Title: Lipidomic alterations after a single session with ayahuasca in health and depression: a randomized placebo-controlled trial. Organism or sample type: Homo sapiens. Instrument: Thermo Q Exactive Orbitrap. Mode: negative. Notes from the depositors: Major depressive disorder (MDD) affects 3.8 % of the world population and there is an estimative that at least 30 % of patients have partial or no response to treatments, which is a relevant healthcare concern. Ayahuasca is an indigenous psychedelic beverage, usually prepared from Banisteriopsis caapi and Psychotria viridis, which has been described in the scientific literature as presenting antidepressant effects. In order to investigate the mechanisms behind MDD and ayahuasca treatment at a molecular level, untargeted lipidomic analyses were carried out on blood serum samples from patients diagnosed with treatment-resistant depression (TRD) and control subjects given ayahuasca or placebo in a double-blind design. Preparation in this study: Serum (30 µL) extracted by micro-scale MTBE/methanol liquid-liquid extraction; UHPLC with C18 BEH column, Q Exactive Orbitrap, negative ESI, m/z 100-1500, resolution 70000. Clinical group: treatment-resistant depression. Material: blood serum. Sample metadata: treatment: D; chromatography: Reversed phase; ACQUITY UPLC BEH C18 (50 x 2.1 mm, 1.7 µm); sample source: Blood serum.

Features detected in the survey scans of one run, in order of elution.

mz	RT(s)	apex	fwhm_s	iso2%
347.8783	409	7.4e4	48	-
572.8048	409	7.4e4	19	-
231.0873	409	6.8e4	16	-
216.9177	410	1.4e5	35	-
408.8698	410	9.2e4	98	-
116.0798	411	7.6e4	30	-
366.8859	412	2.3e5	110	-
130.9922	412	1.5e5	41	-
357.1919	412	9.3e4	21	-
213.0158	412	7.5e4	5	-
301.1293	412	7.3e4	16	-
257.2397	412	7.1e4	16	-
141.0125	412	1.7e5	20	-
146.9601	412	1.4e5	50	-
469.3120	412	7.0e4	18	-
355.9779	413	3.4e5	116	-
127.9966	413	7.9e4	58	-
415.2336	413	7.8e4	23	-
209.9690	415	4.1e5	114	-
330.9562	415	1.2e5	34	-
111.0200	415	8.8e4	31	-
431.2287	415	8.7e4	31	-
186.1136	415	9.9e4	21	-
290.9061	415	8.1e4	13	-
121.9441	416	3.4e5	117	-
412.8740	416	7.3e4	5	-
216.9938	417	2.8e5	74	-
127.0765	417	7.0e4	39	-
173.0455	418	8.7e4	38	-
183.0047	418	8.7e4	53	-
389.1818	418	8.0e4	12	-
141.0224	418	2.4e5	52	-
470.2605	418	9.5e4	16	-
285.2073	418	8.6e4	43	-
237.9506	419	9.1e4	39	-
356.9773	419	8.0e4	4	-
142.9098	419	7.9e4	16	-
556.3523	420	2.5e5	13	-
141.0247	420	1.2e5	18	-
139.0071	420	7.2e4	7	-
433.2085	420	7.0e4	7	-
147.9630	420	1.9e5	38	-
276.9314	420	9.6e4	95	-
378.9852	420	8.1e4	9	-
215.1652	420	7.7e4	23	-
712.3356	420	7.6e4	10	-
157.9941	420	7.5e4	24	-
364.8891	421	4.1e5	117	-
255.1240	421	7.7e4	13	-
271.1916	421	7.2e4	7	-
636.3496	422	3.2e5	10	-
216.9944	422	2.2e5	7	-
480.3093	422	8.8e4	10	-
490.8732	422	8.2e4	24	-
146.9184	422	7.0e4	111	-
141.0628	423	1.2e5	24	-
530.3018	423	9.9e4	10	-
255.9607	423	7.6e4	45	-
223.7983	423	7.5e4	30	-
211.9316	424	7.5e4	6	-
128.0047	425	8.1e4	16	-
372.8653	425	7.9e4	4	-
213.0156	425	7.0e4	7	-
508.3566	426	7.1e4	15	-
217.0206	426	6.8e4	9	-
217.0138	426	2.5e5	8	-
403.3067	426	2.1e5	7	-
219.9993	426	1.2e5	13	-
225.1134	427	8.0e4	30	-
569.2226	427	7.1e4	16	-
146.9709	429	1.1e5	112	-
176.9810	429	9.8e4	38	-
231.0873	429	7.2e4	26	-
476.9849	429	6.8e4	19	-
548.2582	429	1.7e5	44	-
140.9732	429	1.1e5	8	-
541.3236	429	9.4e4	53	-
522.2392	429	9.0e4	3	-
492.2468	429	8.0e4	18	-
345.1556	429	7.6e4	15	-
175.0976	429	6.8e4	30	-
248.0799	430	1.2e5	24	-
415.2338	430	7.9e4	15	-
465.2634	430	7.4e4	7	-
336.8938	430	7.2e4	19	-
356.9768	430	7.1e4	10	-
465.2799	431	1.4e5	89	-
171.0200	431	1.1e5	152	-
125.0432	432	1.1e5	41	-
163.0765	432	9.9e4	5	-
141.0112	432	2.1e5	7	-
364.9283	432	8.6e4	27	-
213.0771	432	6.9e4	8	-
591.2799	432	6.8e4	4	-
348.8757	433	1.4e5	25	-
539.3463	433	7.1e4	8	-
131.0614	434	6.9e4	24	-
407.2825	435	8.1e4	9	-
406.9362	436	8.8e4	25	-
225.1497	437	7.6e4	12	-
216.9181	437	1.2e5	37	-
146.9611	437	9.6e4	10	-
332.8838	437	7.7e4	7	-
372.8657	437	7.0e4	16	-
139.0230	439	1.0e5	28	-
352.9487	440	8.6e4	16	-
217.0171	441	1.1e5	7	-
157.9942	441	7.4e4	10	-
412.9506	441	6.9e4	21	-
225.1136	442	8.2e4	4	-
249.1496	443	9.3e4	37	-
301.0107	443	8.8e4	5	-
253.1446	443	8.7e4	39	-
436.8586	443	8.0e4	5	-
142.9098	443	6.9e4	13	-
237.9507	443	6.8e4	9	-
316.9250	443	7.2e4	12	-
465.3352	444	1.2e5	28	-
508.3570	444	7.6e4	16	-
492.2474	445	1.3e5	11	-
125.9000	445	1.1e5	17	-
229.1443	445	9.7e4	12	-
204.0264	445	9.1e4	29	-
116.9286	445	8.8e4	9	-
280.2362	445	7.1e4	8	-
217.0133	446	2.6e5	11	-
209.0044	446	1.0e5	64	-
149.0607	446	1.0e5	15	-
425.0537	446	9.5e4	9	-
471.2810	446	2.9e5	12	-
531.2840	446	1.8e5	7	-
217.0877	446	1.3e5	29	-
521.2789	446	1.1e5	9	-
233.9785	446	1.1e5	16	-
412.9811	446	1.0e5	7	-
171.0663	446	9.9e4	38	-
331.1764	446	9.2e4	27	-
325.3111	446	8.0e4	7	-
136.8631	446	7.8e4	59	-
132.8679	447	2.7e5	66	-
417.5508	447	2.7e5	6	-
137.0246	447	1.2e5	15	-
184.0980	447	9.8e4	18	-
127.9965	447	9.4e4	13	-
139.0071	447	9.1e4	24	-
473.2795	447	8.8e4	4	-
127.0765	447	8.2e4	4	-
123.0565	447	7.3e4	7	-
169.1235	447	7.0e4	21	-
160.3553	447	6.8e4	6	-
158.9754	448	4.4e5	10	-
591.2802	448	4.0e5	7	50
513.3026	448	3.6e5	7	31
496.3131	448	3.1e5	7	-
104.3319	448	2.1e5	7	-
417.5439	448	1.8e5	7	-
390.9142	448	1.6e5	7	-
378.0585	448	1.3e5	8	-
227.0927	448	1.2e5	10	-
387.2022	448	1.1e5	7	-
689.5566	448	1.1e5	8	-
641.5729	448	1.1e5	7	-
542.3003	448	1.0e5	5	-
298.1564	448	9.7e4	20	-
389.1823	448	8.9e4	11	-
290.1691	448	7.2e4	11	-
100.9336	448	7.1e4	10	-
274.9623	448	7.0e4	30	-
280.9740	448	4.1e5	10	-
417.0929	448	3.5e5	6	-
400.3066	448	3.0e5	6	-
141.0110	448	2.6e5	10	-
445.2582	448	2.1e5	10	-
510.3285	448	1.4e5	10	-
369.3011	448	1.4e5	12	-
239.1288	448	1.3e5	23	-
140.9720	448	1.3e5	29	-
172.9540	448	1.2e5	4	-
255.9606	448	1.1e5	38	-
441.0181	448	9.7e4	15	-
213.0154	448	8.1e4	9	-
175.0976	448	8.0e4	6	-
361.1868	448	7.1e4	25	-
197.1183	448	6.8e4	23	-
141.0224	449	2.7e5	41	-
282.9713	449	1.7e5	10	-
174.9621	449	1.4e5	18	-
357.1923	449	1.3e5	12	-
318.0368	449	1.3e5	19	-
431.0293	449	1.3e5	6	-
131.0713	449	1.3e5	21	-
122.0329	449	1.3e5	15	-
157.0506	449	1.0e5	44	-
255.1240	449	1.0e5	28	-
430.9918	449	9.2e4	7	-
165.0408	449	8.8e4	125	-
229.1080	449	8.5e4	24	-
126.9872	449	8.4e4	12	-
389.0765	449	7.8e4	11	-
294.1793	449	7.5e4	21	-
298.2467	449	7.5e4	7	-
252.9788	450	2.1e5	20	-
401.2181	450	1.2e5	28	-
241.1446	450	1.1e5	41	-
327.2542	450	9.5e4	24	-
161.0456	450	9.0e4	61	-
245.1031	451	1.0e5	13	-
259.1553	451	9.9e4	59	-
301.1659	451	9.2e4	12	-
134.8652	451	2.0e5	25	-
385.9706	451	1.1e5	28	-
269.0133	451	9.5e4	24	-
117.0558	451	9.5e4	48	-
111.0201	451	9.4e4	22	-
188.9718	451	9.4e4	17	-
136.0165	451	8.0e4	21	-
234.9758	452	1.0e5	34	-
512.8386	452	8.0e4	18	-
165.0556	453	7.1e4	11	-
256.9195	454	1.1e5	30	-
364.9283	454	8.7e4	9	-
183.0047	454	7.4e4	7	-
197.9632	454	1.2e5	35	-
141.0111	455	2.2e5	12	-
289.9087	455	1.0e5	33	-
140.9129	455	9.8e4	21	-
365.0316	455	8.4e4	14	-
259.1188	456	7.6e4	12	-
389.1819	456	6.8e4	15	-
148.9701	457	1.9e5	32	-
253.1445	457	7.4e4	13	-
145.0870	457	7.3e4	22	-
237.9504	457	1.0e5	18	-
149.0095	457	8.7e4	20	-
146.9611	457	8.6e4	12	-
125.0432	457	6.8e4	23	-
391.9083	458	4.3e5	28	-
465.2797	458	1.3e5	15	-
125.9001	458	7.8e4	22	-
280.2364	458	7.3e4	14	-
146.9719	459	1.1e5	17	-
361.1868	459	7.5e4	13	-
316.9247	459	7.0e4	11	-
188.8976	460	1.6e5	30	-
285.2073	460	9.4e4	20	-
146.9712	460	8.6e4	11	-
218.9633	460	7.3e4	14	-
569.2223	460	6.9e4	4	-
146.9598	460	1.0e5	27	-
139.0231	460	6.8e4	15	-
256.9580	461	8.0e4	17	-
442.8665	461	7.4e4	19	-
330.9471	463	1.1e5	15	-
140.9734	463	9.8e4	8	-
372.8657	463	9.5e4	24	-
190.8946	463	9.4e4	30	-
572.8049	463	1.0e5	19	-
116.0798	463	8.8e4	15	-
130.9922	464	1.3e5	35	-
371.8685	464	1.1e5	33	-
209.9690	465	3.9e5	34	-
469.8852	465	1.1e5	21	-
365.8886	465	1.1e5	16	-
424.8564	465	1.0e5	21	-
410.1625	465	7.6e4	14	-
418.9133	465	7.5e4	21	-
403.1969	465	7.4e4	13	-
293.8913	466	2.3e5	39	-
348.8758	466	1.2e5	36	-
234.9286	466	7.2e4	10	-
217.0136	467	2.0e5	4	-
141.0247	467	1.1e5	17	-
175.0975	467	8.8e4	15	-
213.0768	467	7.6e4	4	-
123.0565	467	7.5e4	14	-
435.8606	467	7.3e4	14	-
213.0153	467	7.2e4	7	-
111.0200	467	7.2e4	7	-
467.2863	468	1.7e5	7	-
141.0920	468	1.4e5	27	-
430.8355	468	9.0e4	21	-
173.0455	468	7.6e4	32	-
257.2396	468	7.3e4	9	-
363.2026	468	7.2e4	9	-
275.0263	468	9.3e4	23	-
396.1461	468	7.5e4	9	-
217.0140	469	1.8e5	7	-
225.1497	469	8.0e4	9	-
139.0766	469	8.0e4	13	-
408.8700	469	7.1e4	7	-
336.8937	469	7.1e4	19	-
355.9779	470	3.3e5	27	-
356.9769	470	9.6e4	22	-
241.1809	470	9.5e4	27	-
186.1136	470	9.2e4	24	-
381.0330	470	8.2e4	6	-
141.0626	471	1.0e5	12	-
470.2607	471	1.0e5	5	-
319.0338	471	9.3e4	21	-
465.5772	471	7.0e4	21	-
147.9630	471	1.3e5	21	-
433.9554	471	9.7e4	22	-
298.1565	471	7.7e4	22	-
259.1190	471	7.7e4	10	-
365.0316	471	7.0e4	7	-
580.3623	473	1.3e5	9	-
352.9490	473	9.3e4	30	-
393.9049	473	8.3e4	24	-
433.2086	473	7.9e4	7	-
394.9812	473	7.0e4	5	-
229.1443	474	7.7e4	4	-
270.8987	475	9.2e4	13	-
229.1080	475	9.0e4	9	-
249.1498	475	8.7e4	8	-
129.0194	476	1.1e5	45	-
375.1664	476	1.0e5	16	-
332.8839	476	8.8e4	24	-
313.2386	476	8.3e4	12	-
343.1760	477	1.0e5	33	-
396.9832	477	9.1e4	4	-
149.0095	477	8.7e4	9	-
169.0170	477	8.5e4	61	-
625.2367	477	1.2e5	29	-
131.0614	477	8.4e4	36	-
153.0921	477	6.8e4	10	-
549.2593	478	1.2e5	10	-
140.9862	478	9.9e4	20	-
341.2699	478	9.1e4	9	-
141.0111	479	2.6e5	30	-
287.0447	479	9.0e4	7	-
301.0107	479	8.9e4	7	-
452.0735	479	8.9e4	13	-
298.2468	479	8.8e4	17	-
463.2928	479	8.4e4	13	-
403.2331	479	7.7e4	10	-
467.2864	480	2.4e5	7	-
271.1191	480	1.5e5	20	-
202.0295	480	1.3e5	5	-
598.2192	480	9.4e4	13	-
345.2285	480	6.9e4	8	-
257.1031	480	1.3e5	30	-
568.2262	480	1.2e5	14	-
301.0776	480	9.9e4	14	-
333.1555	480	9.1e4	13	-
116.0798	480	8.1e4	10	-
415.1980	481	9.0e4	18	-
223.0284	481	8.4e4	10	-
429.2122	481	7.6e4	4	-
149.0607	482	9.8e4	39	-
283.1551	482	7.3e4	5	-
216.9930	483	1.9e5	22	-
294.8884	483	1.8e5	31	-
246.9942	483	1.1e5	33	-
186.1135	483	1.1e5	6	-
408.2870	483	1.1e5	4	-
376.8917	483	1.0e5	12	-
229.0447	483	1.0e5	44	-
316.9245	483	8.8e4	13	-
548.2575	483	3.0e5	34	-
415.2337	483	1.1e5	22	-
126.9872	483	9.9e4	10	-
157.0058	483	9.3e4	4	-
391.3056	484	1.7e5	18	-
111.0200	484	8.1e4	7	-
684.5975	485	4.3e5	15	-
312.2990	485	1.9e5	7	-
192.1395	485	1.3e5	23	-
182.9886	485	1.1e5	10	-
842.5918	485	4.2e5	43	-
597.2180	485	2.0e5	45	-
624.2362	485	1.7e5	26	-
257.2396	485	1.3e5	16	-
282.9714	485	1.1e5	3	-
173.0455	485	1.1e5	11	-
365.0319	485	9.0e4	9	-
430.8353	485	8.5e4	7	-
778.5878	485	8.2e4	4	-
387.3299	485	8.0e4	6	-
408.8692	485	7.8e4	10	-
283.2284	485	7.5e4	7	-
184.0980	485	7.1e4	6	-
141.0236	486	1.8e5	6	-
248.0799	486	1.6e5	30	-
401.2186	486	1.5e5	27	-
259.1187	486	8.2e4	3	-
397.3319	486	8.2e4	6	-
253.1446	486	7.7e4	13	-
465.2537	487	1.7e5	13	-
298.1565	487	1.1e5	4	-
224.9931	487	9.8e4	13	-
149.0094	487	9.7e4	7	-
433.2087	487	8.8e4	9	-
178.1238	487	8.7e4	15	-
405.2132	487	8.1e4	6	-
389.1822	487	7.8e4	10	-
271.2282	488	1.3e5	29	-
661.5507	488	9.6e4	6	-
763.5875	488	1.8e5	20	-
178.0955	488	1.5e5	38	-
599.2155	488	1.3e5	17	-
